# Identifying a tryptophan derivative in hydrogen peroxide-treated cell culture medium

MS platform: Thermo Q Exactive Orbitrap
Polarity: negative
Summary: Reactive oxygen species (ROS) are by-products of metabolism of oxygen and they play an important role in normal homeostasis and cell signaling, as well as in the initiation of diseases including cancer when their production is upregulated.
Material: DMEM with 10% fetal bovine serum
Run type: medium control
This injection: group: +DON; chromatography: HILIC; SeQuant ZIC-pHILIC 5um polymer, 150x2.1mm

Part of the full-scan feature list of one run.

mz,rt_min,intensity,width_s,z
164.034,3.66,3.9e4,20,-
105.055,3.66,3.9e4,24,-
628.531,3.66,3.8e4,5,-
136.039,3.66,3.5e4,29,-
160.087,3.66,3.0e4,38,-
98.966,3.66,3.0e4,6,-
233.154,3.66,2.5e4,6,-
284.268,3.66,2.1e4,58,-
227.071,3.66,2.1e4,7,-
171.011,3.68,1.2e5,19,-
188.939,3.68,8.4e4,131,-
234.077,3.68,5.7e4,51,-
168.049,3.68,4.3e4,373,-
190.050,3.68,3.5e4,22,-
117.055,3.68,3.0e4,10,-
235.170,3.68,2.9e4,27,-
163.043,3.68,2.3e4,19,-
113.072,3.70,4.4e4,6,-
188.035,3.70,4.0e4,25,-
185.083,3.72,1.3e5,22,-
150.034,3.72,6.1e4,13,-
174.041,3.72,4.1e4,18,-
188.082,3.72,3.5e4,31,-
173.065,3.72,3.3e4,41,-
170.072,3.72,3.1e4,23,-
192.077,3.72,2.7e4,32,-
628.523,3.72,2.6e4,8,-
244.084,3.72,2.3e4,23,-
132.029,3.72,2.3e4,38,-
106.020,3.74,2.4e5,33,-
180.033,3.74,9.9e4,19,-
142.040,3.74,6.8e4,57,-
151.000,3.74,4.9e4,10,-
102.055,3.74,4.4e4,158,-
278.116,3.74,3.3e4,18,-
176.046,3.74,3.1e4,61,-
163.070,3.74,2.9e4,27,-
93.018,3.76,9.7e4,7,-
282.111,3.76,3.7e4,38,-
253.121,3.76,3.5e4,36,-
148.087,3.76,2.8e4,56,-
162.030,3.76,2.4e4,22,-
135.019,3.76,2.2e4,19,-
259.095,3.76,2.2e4,35,-
203.093,3.81,1.3e5,59,-
200.057,3.81,1.0e5,22,-
123.067,3.81,8.8e4,49,-
182.046,3.81,6.2e4,22,-
121.052,3.81,6.1e4,24,-
179.011,3.81,6.0e4,15,-
147.055,3.81,5.1e4,57,-
131.043,3.81,4.5e4,27,-
166.977,3.81,4.2e4,4,-
267.100,3.81,4.1e4,23,-
185.046,3.81,3.5e4,24,-
246.099,3.81,3.4e4,24,-
242.007,3.81,3.4e4,15,-
110.071,3.81,3.2e4,26,-
202.109,3.81,3.0e4,34,-
186.067,3.81,2.9e4,13,-
153.077,3.81,2.7e4,47,-
212.057,3.81,2.6e4,37,-
206.104,3.81,2.5e4,8,-
144.043,3.81,2.3e4,28,-
226.092,3.81,2.2e4,40,-
162.041,3.81,2.1e4,18,-
99.055,3.85,3.1e4,56,-
93.018,3.87,1.7e5,19,-
178.054,3.87,4.2e4,27,-
74.990,3.89,2.3e5,18,-
93.000,3.89,2.0e5,22,-
82.029,3.91,2.3e5,20,-
166.978,3.91,1.5e5,10,-
106.100,3.91,4.4e4,10,-
105.981,3.91,2.9e4,28,-
132.031,3.91,2.3e4,15,-
288.039,3.91,2.2e4,10,-
93.018,3.94,1.4e5,9,-
160.948,3.94,2.1e4,17,-
115.029,3.96,4.3e4,21,-
222.078,3.96,2.8e4,15,-
80.024,3.98,6.0e4,22,-
119.043,3.98,3.5e4,45,-
147.075,3.98,3.3e4,35,-
181.991,3.98,2.5e4,13,-
135.970,3.98,2.4e4,205,-
106.020,4.00,2.1e5,10,-
187.073,4.00,9.7e4,57,-
181.973,4.00,5.2e4,19,-
91.006,4.00,5.1e4,32,-
73.553,4.00,3.9e4,10,-
93.028,4.00,3.6e4,14,-
192.066,4.00,3.2e4,38,-
94.963,4.00,3.0e4,25,-
209.045,4.02,8.5e4,48,-
115.050,4.02,6.1e4,50,-
96.044,4.02,3.4e4,51,-
166.098,4.02,3.1e4,27,-
320.896,4.02,2.6e4,14,-
169.086,4.02,2.5e4,39,-
